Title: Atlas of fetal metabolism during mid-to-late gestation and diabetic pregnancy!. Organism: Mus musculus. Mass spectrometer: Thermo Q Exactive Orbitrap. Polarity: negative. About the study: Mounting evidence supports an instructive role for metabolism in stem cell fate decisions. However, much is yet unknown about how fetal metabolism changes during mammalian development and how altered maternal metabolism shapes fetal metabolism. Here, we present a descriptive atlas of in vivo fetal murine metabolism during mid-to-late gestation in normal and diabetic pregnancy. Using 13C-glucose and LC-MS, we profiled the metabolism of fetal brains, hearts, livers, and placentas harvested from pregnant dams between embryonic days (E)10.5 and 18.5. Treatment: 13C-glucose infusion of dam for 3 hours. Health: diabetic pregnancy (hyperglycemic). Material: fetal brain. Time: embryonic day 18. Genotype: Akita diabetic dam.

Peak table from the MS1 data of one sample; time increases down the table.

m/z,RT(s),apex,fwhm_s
196.927,807,2.2e4,161
150.937,807,1.9e4,185
117.039,807,1.1e4,229
140.964,810,1.3e5,216
183.027,810,7.9e4,18
74.992,810,6.4e4,262
136.961,810,2.8e4,185
280.872,810,1.3e4,66
174.940,810,1.3e4,165
236.921,810,1.2e4,182
94.992,814,2.1e5,82
250.036,814,6.7e4,220
176.941,814,3.6e4,213
192.918,814,2.8e4,178
185.025,814,2.6e4,70
152.970,814,1.6e4,175
214.938,814,1.1e4,147
183.030,817,8.4e4,21
169.086,817,1.1e4,81
188.953,821,2.2e4,175
168.947,821,1.4e4,175
182.956,824,9.4e4,81
182.979,824,3.4e4,24
358.849,824,1.9e4,32
76.990,824,1.5e4,342
260.873,828,1.7e5,28
182.987,828,8.5e4,56
118.941,828,6.4e4,32
282.855,828,5.1e4,28
300.853,828,2.1e4,28
322.847,828,1.4e4,24
280.860,828,1.4e4,24
276.847,828,1.4e4,24
138.931,828,1.3e4,21
380.831,828,1.3e4,32
278.871,828,1.3e4,24
402.813,828,1.1e4,17
471.960,828,1.1e4,24
240.895,828,1.1e4,21
184.931,831,3.4e4,17
182.997,831,3.3e4,24
378.842,831,2.2e4,25
316.830,831,1.2e4,17
146.920,835,1.3e4,24
208.934,838,2.4e4,150
484.878,838,2.0e4,32
139.006,838,1.6e4,181
416.832,838,1.2e4,161
406.901,842,1.6e5,130
158.924,842,1.2e5,32
358.837,842,3.5e4,35
186.903,842,1.6e4,18
340.839,845,1.3e5,28
182.990,845,1.0e5,157
362.821,845,3.7e4,32
178.914,845,2.8e4,28
384.803,845,1.8e4,21
388.891,845,1.7e4,113
380.819,845,1.6e4,28
320.862,845,1.4e4,25
438.803,845,1.3e4,43
360.826,845,1.1e4,32
297.152,849,1.3e4,226
182.938,856,1.1e5,53
182.896,856,8.3e4,74
183.028,859,1.0e5,28
185.027,859,3.5e4,109
214.933,859,1.8e4,185
94.982,859,1.1e4,81
184.988,863,3.5e4,78
290.016,863,1.4e4,189
134.960,867,5.4e4,219
182.982,867,1.5e4,32
184.994,867,1.1e4,35
235.120,867,1.1e4,223
182.987,870,9.4e4,39
182.996,870,3.1e4,25
184.953,870,2.9e4,289
184.937,870,2.1e4,91
372.914,870,1.2e4,133
284.048,870,1.1e4,165
414.844,874,3.5e4,140
94.969,874,2.0e4,46
209.892,874,1.9e4,21
420.805,874,1.6e4,25
305.994,874,1.5e4,189
330.912,874,1.2e4,206
160.024,874,1.0e4,206
398.823,877,7.1e4,28
182.983,877,1.8e4,28
198.908,877,1.5e4,24
270.892,877,1.4e4,136
182.899,881,8.1e4,32
313.930,881,1.6e4,81
354.903,881,1.2e4,144
169.085,881,1.1e4,56
272.916,884,1.3e4,105
350.893,884,1.3e4,151
215.046,884,1.2e4,203
392.862,888,4.1e4,155
184.931,888,3.0e4,35
190.918,888,1.9e4,178
182.993,891,5.1e4,14
251.946,891,2.5e4,168
348.860,891,1.7e4,98
156.938,891,1.4e4,179
232.936,891,1.3e4,196
492.859,891,1.1e4,38
235.953,895,6.4e4,137
74.992,895,6.3e4,90
388.853,898,1.6e4,109
182.945,902,3.2e4,49
172.975,902,1.5e4,185
430.872,902,1.5e4,172
256.915,902,1.3e4,136
184.926,902,1.2e4,151
182.930,905,6.3e4,116
182.979,905,3.8e4,38
329.923,909,3.3e4,165
173.969,909,1.1e4,140
154.958,912,5.0e4,147
172.916,912,2.2e4,199
330.921,912,2.2e4,119
123.945,912,1.6e4,129
238.948,912,1.3e4,196
312.909,912,1.3e4,73
330.859,912,1.1e4,130
328.887,912,1.1e4,140
255.918,916,1.4e4,175
316.881,916,1.4e4,119
498.826,916,1.3e4,129
172.969,919,2.1e5,171
314.885,919,1.0e5,182
182.896,919,7.5e4,21
184.952,919,2.8e4,112
168.960,919,2.7e4,115
276.926,919,1.6e4,115
165.942,919,1.6e4,209
152.982,919,1.6e4,151
184.977,919,1.2e4,73
75.993,919,1.1e4,206
183.026,923,3.9e4,28
280.904,923,2.5e4,210
256.890,923,2.1e4,182
315.885,923,1.9e4,168
394.859,923,1.4e4,151
183.029,926,9.3e4,80
336.867,926,3.7e4,143
372.875,926,2.4e4,95
234.932,926,1.9e4,199
292.915,926,1.5e4,73
198.948,926,1.4e4,129
212.949,926,1.4e4,144
156.942,929,2.1e5,220
158.975,929,2.3e4,213
252.943,929,2.3e4,165
154.971,929,2.1e4,112
142.962,929,2.0e4,220
232.949,929,1.3e4,101
254.918,933,1.5e5,171
94.969,936,1.9e4,105
192.975,936,1.2e4,97
410.834,936,1.1e4,154
276.901,943,2.8e4,69
300.903,943,1.8e4,83
420.849,943,1.2e4,66
354.878,947,6.1e4,133
436.825,947,1.5e4,175
299.887,947,1.5e4,42
224.947,947,1.4e4,206
189.957,947,1.3e4,213
222.914,950,1.5e5,203
294.911,950,4.3e4,83
344.852,950,1.6e4,69
258.947,950,1.2e4,52
194.963,950,1.2e4,94
290.888,950,1.1e4,38
194.951,954,1.1e5,119
180.957,954,1.1e5,210
340.860,954,1.2e4,42
260.879,954,1.2e4,35
346.876,954,1.1e4,122
360.887,954,1.0e4,69
182.898,957,9.1e4,28
290.028,957,3.6e4,213
184.893,957,3.2e4,114
272.018,957,2.5e4,213
248.927,957,1.8e4,59
332.873,957,1.7e4,55
94.955,957,1.6e4,48
143.914,961,1.7e4,55
280.872,961,1.3e4,66
542.790,961,1.1e4,38
246.929,964,1.1e5,72
376.860,964,4.9e4,79
316.892,964,2.5e4,48
460.842,964,2.4e4,52
442.830,964,1.5e4,45
254.931,964,1.2e4,101
356.000,964,1.1e4,45
